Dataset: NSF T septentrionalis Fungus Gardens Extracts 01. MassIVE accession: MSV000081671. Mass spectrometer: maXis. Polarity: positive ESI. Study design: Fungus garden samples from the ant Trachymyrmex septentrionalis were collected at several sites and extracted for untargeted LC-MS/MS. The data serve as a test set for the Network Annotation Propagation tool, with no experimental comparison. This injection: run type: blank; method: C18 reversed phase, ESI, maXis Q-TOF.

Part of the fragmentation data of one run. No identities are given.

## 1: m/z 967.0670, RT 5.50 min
922.004:100 407.110:23 442.445:22 723.066:17 207.097:17 656.771:16 662.548:16 422.703:16 477.067:16 947.152:16 381.158:16 531.327:14 662.053:14 463.145:14 838.317:14 804.705:13 568.692:13 965.070:13 218.860:12 764.769:12 831.002:12 830.928:12

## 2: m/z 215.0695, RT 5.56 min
184.113:100 173.082:65 213.126:62 213.254:29

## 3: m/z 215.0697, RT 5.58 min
184.114:100 171.535:82 183.103:39 212.100:34 191.372:16

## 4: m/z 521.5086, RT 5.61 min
386.477:100 424.480:99 451.505:99 433.480:66 368.981:61 442.485:54 498.494:47 386.981:45 395.995:40 312.969:35 482.843:32 341.121:29 432.481:28 377.987:28 206.930:27 323.121:26 331.979:26 182.994:26 341.240:26 376.378:25 395.482:24 480.477:24

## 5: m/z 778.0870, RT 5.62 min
693.991:100 429.129:19 390.824:18 307.895:17 178.892:15 745.039:14 574.726:13 378.961:12 704.895:12 694.985:12 682.960:12 483.958:12 502.034:12 624.714:11 229.031:10 529.032:10 696.763:10 644.489:10 735.046:10 558.785:9 303.054:7 695.889:6

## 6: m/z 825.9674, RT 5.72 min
825.967:100 822.020:14 743.460:8 457.908:7 468.716:6 689.787:6 690.998:5 353.009:5 823.010:5 321.240:5 621.008:5 581.928:5 565.140:5 305.005:4 523.890:4 732.372:4 691.090:4 695.924:4 448.095:4 596.343:4 690.003:4 578.001:4

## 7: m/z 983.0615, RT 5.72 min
922.011:100 923.026:33 943.989:23 922.292:15 225.017:13 924.042:11 792.058:11 241.959:9 315.102:9 715.786:9 937.503:9 958.322:9 840.960:8 762.842:7 920.747:7 866.868:7 584.942:7 332.024:7 922.155:7 945.981:7 602.936:7 784.051:7

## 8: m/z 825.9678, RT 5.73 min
825.970:100 823.019:19 337.061:18 822.016:14 516.707:12 668.030:12 278.950:12 274.963:11 425.009:11 695.940:11 750.925:11 533.026:11 678.974:9 493.755:9 507.044:9 434.791:8 637.650:8 640.050:8 693.952:8 786.173:7 444.053:7 345.172:7

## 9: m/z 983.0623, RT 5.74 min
922.004:100 923.010:81 235.166:12 981.514:11 881.013:11 638.250:10 706.681:10 429.102:10 580.233:9 377.729:9 803.699:9 552.709:9 944.025:9 344.050:9 790.517:9 357.065:8 655.910:8 467.133:8 549.428:8 802.992:8 504.748:8 327.042:7

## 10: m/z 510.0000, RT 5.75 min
386.475:100 395.477:89 433.475:74 352.911:35 443.182:35 312.964:35 376.975:35 470.459:33 281.069:31 377.462:29 490.321:29 367.258:28 432.487:28 442.471:28 444.492:28 330.969:28 416.208:27 404.072:27 440.256:27 402.029:23 451.499:23 453.947:22

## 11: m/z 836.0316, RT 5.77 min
808.002:100 836.037:54 217.907:16 808.992:14 436.493:14 784.959:14 342.930:13 308.765:13 736.951:13 308.913:13 415.212:12 809.077:12 714.966:11 657.132:11 575.863:10 492.999:10 652.740:10 495.937:9 321.057:9 406.203:9 666.778:8 732.961:8

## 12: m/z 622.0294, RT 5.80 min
622.035:100 540.008:14 619.393:12 583.270:12 258.954:8 482.909:8 265.978:8 620.416:7 539.000:7 455.994:7 456.036:7 551.220:7 290.924:7 484.902:7 382.242:6 351.951:6 451.070:6 620.019:6 459.203:6 415.969:6 477.994:6 541.018:6

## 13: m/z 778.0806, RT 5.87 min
694.004:100 400.151:14 424.009:13 743.965:11 547.045:11 574.784:10 607.016:10 421.915:9 674.996:9 660.796:9 177.042:9 558.597:9 645.045:9 694.975:9 628.736:8 574.674:8 482.913:7 734.936:7 407.939:6 672.964:6 303.014:6 315.013:6

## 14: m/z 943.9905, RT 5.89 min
943.995:100 451.489:11 941.035:9 387.029:9 722.894:8 677.024:8 438.046:7 776.688:7 654.737:7 788.115:7 673.819:7 797.435:6 705.798:6 642.992:6 710.743:6 902.007:6 545.503:6 631.927:6 806.874:6 789.992:6 350.978:5 424.472:5

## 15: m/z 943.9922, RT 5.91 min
943.989:100 682.643:13 337.101:9 789.991:8 902.986:7 483.240:7 424.478:7 351.083:7 480.987:7 776.495:7 661.772:6 404.491:6 227.927:6 794.762:5 473.022:5 498.998:5 768.078:5 442.473:5 732.944:5 700.936:5 462.836:5 496.909:5

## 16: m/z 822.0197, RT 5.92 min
822.030:100 653.346:31 691.007:31 502.043:24 511.010:22 554.042:21 498.992:21 276.069:20 716.987:19 720.944:19 764.462:19 789.133:17 577.536:17 708.673:17 792.386:17 803.013:17 671.012:16 722.908:16 746.843:16 723.482:15 673.060:14 556.896:14

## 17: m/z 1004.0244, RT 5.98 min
943.993:100 944.987:14 922.003:13 434.968:9 915.916:9 326.814:7 387.252:7 326.759:7 923.005:7 840.826:6 546.773:6 590.828:6 600.772:6 695.011:5 902.005:5 589.706:5 610.540:5 957.111:5 756.564:4 890.456:4 921.961:4 976.032:4

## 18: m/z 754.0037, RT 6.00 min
711.953:100 713.952:39 712.972:27 281.143:18 658.977:17 280.872:16 659.799:16 712.043:16 427.915:16 540.063:15 646.969:15 331.955:15 479.185:15 549.059:15 670.048:15 561.936:14 346.039:14 385.041:14 556.791:14 681.911:14 447.918:14 396.713:13

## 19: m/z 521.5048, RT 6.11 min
370.457:100 454.935:90 441.997:85 383.050:84 339.221:80 379.865:79 318.113:73 439.129:71 377.974:65 309.165:63 434.149:60 333.014:57 307.016:54 503.075:53 176.966:52 386.478:49 437.094:47 280.752:46 463.004:44 482.942:44 489.895:43 391.985:42

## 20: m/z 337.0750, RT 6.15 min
299.062:100 256.258:47 227.039:33 225.060:29 229.031:26 281.054:26 282.051:19 228.040:18 335.181:17 331.228:16 230.032:16 273.055:14 265.030:14 283.031:14 316.052:14 228.956:13 251.137:13 212.985:13 209.024:13 277.020:12 243.009:12 300.062:12

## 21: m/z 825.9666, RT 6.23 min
825.966:100 822.014:19 823.009:18 693.948:16 614.300:16 659.029:14 571.161:14 596.518:14 441.247:13 761.086:12 560.154:12 602.606:12 450.988:12 623.976:11 477.749:11 547.026:10 467.822:9 619.030:9 581.584:9 493.065:9 505.009:8 373.232:8

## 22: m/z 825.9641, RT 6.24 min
825.966:100 822.020:18 824.020:13 498.924:12 509.011:11 782.909:10 364.677:10 312.126:9 697.095:9 822.359:9 593.580:8 519.035:8 647.853:8 591.245:7 607.670:7 723.844:7 793.381:7 386.955:7 679.262:7 506.712:7 448.698:7 650.052:7

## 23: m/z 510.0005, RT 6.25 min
386.475:100 424.479:88 442.491:77 507.517:75 404.478:74 305.919:61 395.485:57 400.983:54 484.996:54 386.977:51 258.940:48 244.869:46 477.020:42 473.061:38 170.995:36 451.491:36 471.128:35 414.187:34 489.167:34 313.275:33 454.933:33 468.155:33

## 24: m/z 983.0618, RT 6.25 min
922.010:100 923.008:30 293.942:12 767.276:11 809.003:10 457.117:10 526.837:10 348.875:10 592.798:10 942.859:9 622.113:9 340.775:9 516.701:9 311.175:9 568.856:9 885.976:9 594.938:8 730.948:8 944.001:7 737.086:7 263.158:7 871.922:7

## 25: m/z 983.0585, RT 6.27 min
922.013:100 922.995:24 740.943:15 924.009:12 451.502:12 760.065:11 950.482:10 772.108:10 386.968:9 888.111:9 340.226:8 851.122:8 666.943:8 683.266:7 361.030:7 850.878:7 533.039:7 289.113:7 419.799:7 743.020:7 646.040:6 768.150:6

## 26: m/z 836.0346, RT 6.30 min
808.004:100 460.397:20 597.075:14 780.982:14 619.900:13 418.870:13 707.993:13 342.149:13 606.007:13 563.592:12 696.979:12 423.198:12 595.696:12 786.781:11 677.049:11 679.791:11 503.028:10 740.662:10 248.890:10 228.021:10 467.173:10 797.018:10

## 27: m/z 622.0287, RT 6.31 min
622.024:100 504.736:16 385.911:15 619.260:14 215.122:14 257.016:14 463.762:13 337.204:12 376.877:12 567.117:11 387.074:11 228.953:11 221.091:10 215.012:10 337.022:10 282.180:10 351.176:10 558.003:10 479.141:9 294.220:9 376.996:9 378.248:9

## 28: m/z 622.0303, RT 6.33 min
622.029:100 354.947:11 459.117:10 367.189:9 452.382:9 328.183:9 446.960:9 471.837:8 588.962:8 355.021:8 416.015:8 508.901:8 215.066:8 315.860:8 346.982:8 481.085:7 398.849:7 480.158:7 586.122:7 547.039:7 401.218:7 329.171:7

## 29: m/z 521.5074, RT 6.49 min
290.093:100 294.088:86 445.173:68 377.930:65 188.990:58 424.480:54 436.014:51 344.825:48 331.213:48 415.906:47 433.959:47 441.111:46 395.992:44 421.942:44 331.175:42 392.709:40 469.053:37 331.061:37 383.013:35 238.953:35 294.973:33 458.887:27

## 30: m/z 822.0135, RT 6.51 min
822.015:100 565.189:19 645.023:17 704.992:15 494.853:15 558.882:15 634.672:14 738.978:12 532.821:12 565.043:11 467.860:11 677.049:11 596.030:10 257.094:10 618.982:10 211.071:10 731.020:10 763.369:10 730.043:9 696.948:8 690.010:8 762.838:8

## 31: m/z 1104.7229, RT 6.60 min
682.637:100 683.663:44 721.948:27 182.075:23 551.500:20 679.050:19 1064.850:19 848.919:18 633.498:15 684.639:15 713.413:15 804.392:15 545.461:15 1052.861:14 408.834:14 596.696:14 689.198:14 928.464:14 464.981:13 682.572:13 638.615:13 881.059:12

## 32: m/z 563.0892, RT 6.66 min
563.088:100 386.471:11 293.030:9 173.078:9 282.275:9 510.974:8 360.963:8 362.032:7 267.015:7 303.071:7 345.021:7 378.882:6 500.222:6 341.007:6 359.033:6 348.918:6 462.168:6 401.910:6 301.074:6 561.103:6 321.205:5 210.849:5

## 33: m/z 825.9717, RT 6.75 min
825.965:100 740.009:11 525.001:10 270.911:10 473.236:9 509.090:9 691.008:8 634.634:8 737.004:8 251.009:7 822.021:7 822.976:7 289.987:6 558.055:6 586.958:6 668.966:6 729.806:6 708.985:6 738.429:6 573.686:6 823.045:6 757.006:6

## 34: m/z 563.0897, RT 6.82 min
563.094:100 299.062:13 547.081:8 395.484:8 411.198:8 360.053:7 422.004:7 285.027:7 390.195:6 388.070:6 198.866:6 407.100:6 313.802:5 533.311:5 545.072:5 362.024:5 454.950:5 309.176:5 404.904:5 447.664:5 468.247:5 399.173:5

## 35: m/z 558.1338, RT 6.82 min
359.027:100 299.060:28 341.020:27 225.041:25 285.007:25 360.034:24 286.011:18 348.909:17 355.069:16 415.059:15 223.063:13 266.999:13 361.033:13 192.982:13 342.900:13 356.071:13 318.909:12 304.014:12 344.998:12 209.027:12 306.864:11 227.018:11

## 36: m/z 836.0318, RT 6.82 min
808.002:100 836.031:73 459.280:22 602.125:18 297.945:16 228.992:15 240.988:15 392.990:14 739.954:14 571.105:13 386.030:13 414.271:13 815.032:12 720.998:12 575.510:12 576.720:12 675.966:12 691.208:11 248.805:11 566.742:11 754.975:10 588.859:10

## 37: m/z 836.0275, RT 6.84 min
808.002:100 836.029:62 320.158:18 778.373:17 704.027:16 640.393:12 575.508:12 598.072:12 695.975:11 724.479:11 572.626:11 567.086:10 666.722:10 746.340:10 655.773:10 692.442:10 628.204:9 809.062:9 643.104:9 299.930:8 467.011:8 657.889:8

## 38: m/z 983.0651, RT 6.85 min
922.013:100 923.002:37 922.071:30 857.048:18 545.189:16 944.081:16 371.217:15 653.389:14 941.051:14 806.897:14 585.365:13 658.262:13 812.764:13 730.095:13 552.770:13 336.834:12 561.122:12 699.945:12 746.939:12 813.025:11 496.988:11 980.613:11

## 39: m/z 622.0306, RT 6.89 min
622.028:100 268.940:17 367.120:15 543.077:14 438.977:14 474.024:13 562.857:12 400.813:12 297.135:12 421.255:12 191.000:11 540.993:11 477.986:11 539.989:10 462.789:10 316.998:10 424.485:9 241.012:8 439.810:8 603.309:7 471.032:7 448.908:7

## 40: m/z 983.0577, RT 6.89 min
922.012:100 191.089:26 923.022:23 463.778:19 517.703:17 807.087:16 578.663:15 771.879:13 197.070:13 673.613:13 570.874:12 386.948:12 511.030:11 845.087:11 594.340:10 631.692:10 861.083:10 873.124:10 633.103:10 492.757:9 817.742:9 707.691:9

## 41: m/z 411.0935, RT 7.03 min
411.097:100 301.059:63 227.041:51 225.059:48 228.040:46 226.049:25 285.033:24 299.065:17 207.033:17 224.073:15 271.000:15 282.045:14 367.258:13 371.207:13 303.059:12 284.933:12 283.048:12 281.045:11 356.067:11 229.014:10 247.160:10 320.999:10

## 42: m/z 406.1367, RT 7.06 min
225.043:100 299.060:46 223.063:39 300.061:24 226.042:16 207.033:15 227.024:14 281.047:12 301.059:12 208.032:9 224.073:5 282.055:4 209.008:4 285.010:4 292.752:3 248.961:3 211.005:2 265.016:2 284.032:2 232.911:2

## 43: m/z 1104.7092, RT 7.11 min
682.632:100 683.637:37 277.181:20 684.653:20 625.981:18 665.644:17 922.038:16 222.878:16 525.472:15 798.047:14 901.413:14 572.229:14 695.367:14 946.986:14 806.394:13 964.962:13 872.768:12 1043.083:12 852.168:12 789.926:12 664.610:12 728.637:11

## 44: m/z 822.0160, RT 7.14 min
822.020:100 474.844:18 312.893:18 794.460:16 501.822:13 443.007:12 571.083:12 598.586:11 768.845:11 657.429:11 483.411:10 566.147:10 760.349:10 343.204:9 625.080:9 636.624:9 693.958:9 563.754:8 748.118:8 518.151:8 702.885:8 549.675:6

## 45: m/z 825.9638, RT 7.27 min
825.962:100 272.925:13 265.079:11 458.963:11 437.013:10 823.024:10 198.990:10 584.860:10 371.159:9 643.065:9 226.183:8 658.997:8 693.926:7 667.590:7 724.416:7 665.638:7 642.939:7 622.973:7 397.204:7 605.192:6 724.495:6 574.431:6

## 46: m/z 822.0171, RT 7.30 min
822.017:100 454.983:22 674.631:21 599.514:18 645.315:18 467.320:16 657.153:15 611.061:15 531.739:14 414.944:14 475.334:14 820.009:13 691.001:13 789.246:13 656.641:12 357.024:9 427.007:9 732.909:9 595.219:8 634.762:8

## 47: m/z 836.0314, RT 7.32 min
836.030:100 807.999:100 664.762:16 247.931:15 413.881:15 266.888:13 458.973:13 206.894:13 809.008:13 742.902:12 266.978:11 368.767:11 819.345:11 798.531:10 238.996:10 591.021:10 530.568:10 661.436:9 414.060:9 611.065:9 809.046:9 517.768:9

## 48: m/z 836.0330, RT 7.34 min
808.019:100 836.033:73 219.077:19 646.652:18 195.973:18 514.943:18 801.473:17 311.122:16 591.053:15 680.677:15 511.240:15 398.271:14 272.929:14 611.983:13 319.109:13 349.010:13 380.389:13 697.920:12 733.010:11 213.147:11 769.136:11 502.087:11

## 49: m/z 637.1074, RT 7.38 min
637.106:100 299.064:10 530.752:9 351.179:8 315.186:7 623.029:7 225.055:7 224.069:6 274.897:6 303.022:6 288.004:6 406.797:5 608.905:5 350.949:5 499.156:5 525.042:5 620.347:5 319.184:5 488.918:5 404.178:5 520.737:5 299.315:4

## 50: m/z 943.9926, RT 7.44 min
943.982:100 682.638:46 683.646:22 664.614:17 676.339:13 219.111:12 600.537:12 684.632:11 375.068:10 843.994:10 474.301:10 662.431:10 941.492:10 561.838:10 611.268:10 679.037:10 818.717:10 242.147:9 396.850:9 408.044:9 941.069:9 794.896:9

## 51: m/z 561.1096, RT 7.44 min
561.107:100 226.038:13 214.108:10 283.039:8 551.404:8 286.006:8 399.119:7 384.267:7 267.010:7 225.043:7 227.064:6 270.859:6 301.060:6 448.984:6 228.053:6 459.104:6 410.756:6 309.208:6 211.005:6 308.942:5 433.866:5 357.077:5

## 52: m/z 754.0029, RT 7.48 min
711.952:100 713.952:45 579.931:20 486.729:18 551.030:16 579.537:15 751.551:15 530.182:15 700.001:14 546.806:14 313.955:13 239.109:13 206.114:13 292.932:12 524.167:12 427.246:12 400.856:12 225.111:12 454.136:12 482.713:11 499.110:11 329.237:11

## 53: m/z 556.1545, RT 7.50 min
355.067:100 285.013:55 356.068:51 299.064:47 225.041:32 300.060:31 223.065:26 266.992:21 286.007:14 360.325:11 208.058:11 226.042:11 373.078:11 281.051:10 359.031:10 357.063:9 210.055:9 287.006:8 441.260:8 209.948:8 253.107:8 323.107:8

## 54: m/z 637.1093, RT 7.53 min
637.108:100 357.067:6 359.024:6 225.058:5 346.967:4 361.027:4 236.130:4 343.013:4 620.104:4 328.954:3 287.011:3 356.068:3 415.025:3 634.014:3 358.069:3 227.040:3 300.787:3 360.034:3 286.771:2 268.999:2 300.065:2 622.949:2

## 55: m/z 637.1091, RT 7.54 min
637.108:100 357.064:9 361.034:7 362.034:6 269.978:6 474.996:5 621.109:5 343.018:5 356.064:4 281.047:4 286.007:4 442.085:4 355.068:4 227.036:4 359.019:4 367.011:4 417.036:4 217.082:3 359.042:3 351.247:3 404.951:3 419.040:3

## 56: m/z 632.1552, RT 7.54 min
359.026:100 415.042:32 355.067:31 285.014:25 417.026:17 341.018:14 227.027:13 360.034:12 343.000:10 303.023:10 476.303:10 393.080:10 444.943:10 277.178:9 357.054:9 374.088:9 388.982:9 455.034:8 337.123:8 230.001:8 324.990:8 319.994:8

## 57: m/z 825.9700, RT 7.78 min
825.959:100 822.013:35 571.822:15 745.405:14 319.229:14 791.022:12 580.290:11 315.015:11 523.879:10 600.003:10 698.101:10 581.889:10 512.342:10 575.495:9 211.980:9 355.670:9 652.737:9 465.968:8 513.036:8 701.415:8 682.549:8 492.986:8

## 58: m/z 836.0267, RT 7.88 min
807.993:100 809.009:30 808.515:19 711.074:19 598.809:17 356.071:14 721.497:13 577.513:12 633.010:12 575.504:12 339.957:12 256.823:11 274.260:11 389.112:11 543.286:11 464.312:11 502.187:11 708.291:10 675.979:10 717.952:10 523.299:10 542.424:10

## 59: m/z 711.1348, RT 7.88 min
711.129:100 425.326:26 626.729:21 300.313:20 325.959:20 344.954:19 568.810:18 355.061:18 317.016:18 420.129:17 233.006:15 381.338:13 255.180:13 475.252:13 658.184:12 615.190:11 551.382:11 490.057:10 369.859:10 418.657:10 623.281:10 421.158:10

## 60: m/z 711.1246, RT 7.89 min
711.130:100 319.225:24 476.854:22 344.175:21 366.905:21 522.727:18 328.994:17 367.157:17 297.074:16 707.553:15 677.611:15 296.890:14 468.289:14 445.164:14 467.219:13 538.355:13 374.966:13 502.072:12 655.121:12 424.675:12 479.822:11 636.172:11

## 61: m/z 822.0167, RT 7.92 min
822.018:100 708.419:35 435.809:18 355.076:17 479.651:17 702.982:17 382.736:17 458.806:16 647.580:15 580.793:14 646.965:14 597.855:14 457.881:14 800.450:14 402.855:14 429.212:12 194.992:12 274.118:12 503.304:12 409.753:11 776.562:11 713.123:10

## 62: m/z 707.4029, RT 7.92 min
707.403:100 359.030:20 415.059:18 355.066:14 686.431:12 415.270:11 244.964:10 289.116:10 304.021:10 342.015:10 224.065:9 705.193:9 301.061:9 532.659:9 323.280:9 585.883:8 404.862:8 635.472:8 234.888:8 598.391:7 456.350:7 579.984:7

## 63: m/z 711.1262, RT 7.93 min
711.129:100 707.394:22 708.414:12 709.406:7 256.048:7 300.064:6 494.009:6 362.711:5 529.874:5 360.026:5 221.083:5 638.793:5 397.972:4 361.040:4 419.995:4 464.960:4 239.096:4 271.007:4 340.826:4 491.072:4 417.029:4 328.970:4
